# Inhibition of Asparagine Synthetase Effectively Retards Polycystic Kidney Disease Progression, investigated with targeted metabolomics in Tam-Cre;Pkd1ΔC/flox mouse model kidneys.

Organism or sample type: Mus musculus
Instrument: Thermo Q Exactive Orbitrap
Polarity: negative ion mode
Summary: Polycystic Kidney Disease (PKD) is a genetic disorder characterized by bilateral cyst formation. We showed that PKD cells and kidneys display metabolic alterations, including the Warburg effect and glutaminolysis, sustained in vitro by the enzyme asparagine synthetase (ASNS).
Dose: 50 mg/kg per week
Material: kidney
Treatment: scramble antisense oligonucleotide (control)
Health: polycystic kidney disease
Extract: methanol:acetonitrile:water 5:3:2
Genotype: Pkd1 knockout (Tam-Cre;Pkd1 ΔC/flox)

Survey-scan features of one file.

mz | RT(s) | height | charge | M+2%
301.184 | 114 | 6.3e4 | - | -
534.984 | 115 | 2.2e5 | - | -
520.368 | 115 | 2.0e5 | - | -
796.517 | 115 | 1.6e5 | 1 | -
418.227 | 115 | 1.3e5 | - | -
665.423 | 115 | 1.3e5 | - | -
607.480 | 115 | 1.0e5 | - | -
506.990 | 115 | 7.6e4 | - | -
335.143 | 115 | 7.2e4 | - | -
361.167 | 115 | 6.2e4 | - | -
345.172 | 115 | 6.2e5 | 1 | -
161.100 | 115 | 6.0e5 | - | -
661.366 | 115 | 3.0e5 | 1 | -
69.296 | 115 | 2.6e5 | - | -
577.358 | 115 | 2.5e5 | - | -
225.062 | 115 | 1.4e5 | - | -
515.290 | 115 | 1.4e5 | - | -
540.331 | 115 | 1.3e5 | - | -
417.102 | 115 | 1.3e5 | - | -
253.093 | 115 | 1.2e5 | - | -
375.115 | 115 | 1.0e5 | - | -
641.091 | 115 | 1.0e5 | - | -
355.195 | 115 | 1.0e5 | - | -
280.191 | 115 | 8.6e4 | - | -
371.207 | 115 | 6.5e4 | - | -
392.977 | 115 | 6.4e4 | - | -
309.153 | 115 | 2.8e5 | 1 | -
263.165 | 115 | 2.3e5 | - | -
79.958 | 115 | 1.7e5 | - | -
307.159 | 115 | 1.4e5 | - | -
685.457 | 115 | 9.9e4 | - | -
238.098 | 115 | 9.2e4 | - | -
361.145 | 115 | 8.2e4 | - | -
244.138 | 115 | 6.8e5 | 1 | -
526.351 | 115 | 5.2e5 | 1 | -
568.268 | 115 | 5.1e5 | 1 | -
359.066 | 115 | 4.1e5 | 1 | -
68.810 | 115 | 3.1e5 | - | -
664.420 | 115 | 3.0e5 | - | -
543.340 | 115 | 2.6e5 | - | -
479.302 | 115 | 2.1e5 | - | -
719.215 | 115 | 2.0e5 | 1 | -
649.330 | 115 | 1.9e5 | - | -
71.477 | 115 | 1.4e5 | - | -
520.268 | 115 | 1.4e5 | - | -
397.078 | 115 | 1.3e5 | - | -
144.045 | 115 | 1.2e5 | - | -
414.232 | 115 | 1.2e5 | - | -
359.171 | 115 | 1.0e5 | - | -
254.176 | 115 | 8.4e4 | - | -
68.922 | 115 | 7.9e4 | - | -
284.103 | 115 | 6.3e4 | - | -
216.854 | 116 | 4.9e5 | - | -
365.073 | 116 | 4.4e5 | - | -
266.147 | 116 | 3.7e5 | - | -
587.307 | 116 | 3.1e5 | - | -
333.135 | 116 | 1.5e5 | - | -
531.284 | 116 | 1.2e5 | - | -
604.362 | 116 | 1.1e5 | - | -
301.129 | 116 | 9.5e4 | - | -
96.959 | 116 | 7.3e4 | - | -
361.187 | 116 | 6.8e4 | - | -
361.010 | 116 | 6.7e4 | - | -
569.391 | 116 | 3.9e5 | - | -
239.067 | 116 | 2.3e5 | - | -
249.150 | 116 | 1.8e5 | - | -
444.243 | 116 | 1.8e5 | 1 | -
313.115 | 116 | 1.3e5 | - | -
161.914 | 116 | 1.3e5 | - | -
347.171 | 116 | 1.2e5 | - | -
327.145 | 116 | 6.8e4 | - | -
79.957 | 116 | 6.4e5 | - | -
129.092 | 116 | 5.0e5 | - | -
223.118 | 116 | 5.0e5 | - | -
283.104 | 116 | 4.9e5 | - | -
321.174 | 116 | 4.3e5 | - | -
373.203 | 116 | 2.4e5 | - | -
433.245 | 116 | 1.2e5 | - | -
622.372 | 116 | 1.0e5 | - | -
589.360 | 116 | 9.8e4 | - | -
113.061 | 116 | 7.8e4 | - | -
419.229 | 116 | 7.5e4 | - | -
431.228 | 116 | 7.3e4 | - | -
199.098 | 116 | 7.3e4 | - | -
72.800 | 116 | 6.5e4 | - | -
583.407 | 117 | 7.5e5 | 1 | -
568.362 | 117 | 5.6e5 | 1 | -
253.145 | 117 | 5.2e5 | - | -
303.200 | 117 | 5.2e5 | 1 | -
359.187 | 117 | 4.9e5 | 1 | -
243.160 | 117 | 4.0e5 | - | -
675.382 | 117 | 3.9e5 | 1 | -
323.169 | 117 | 3.3e5 | 1 | -
72.800 | 117 | 2.5e5 | - | -
699.473 | 117 | 1.9e5 | 1 | -
529.305 | 117 | 1.7e5 | - | -
592.306 | 117 | 1.7e5 | - | -
645.305 | 117 | 1.6e5 | 1 | -
461.255 | 117 | 1.6e5 | - | -
360.221 | 117 | 1.2e5 | - | -
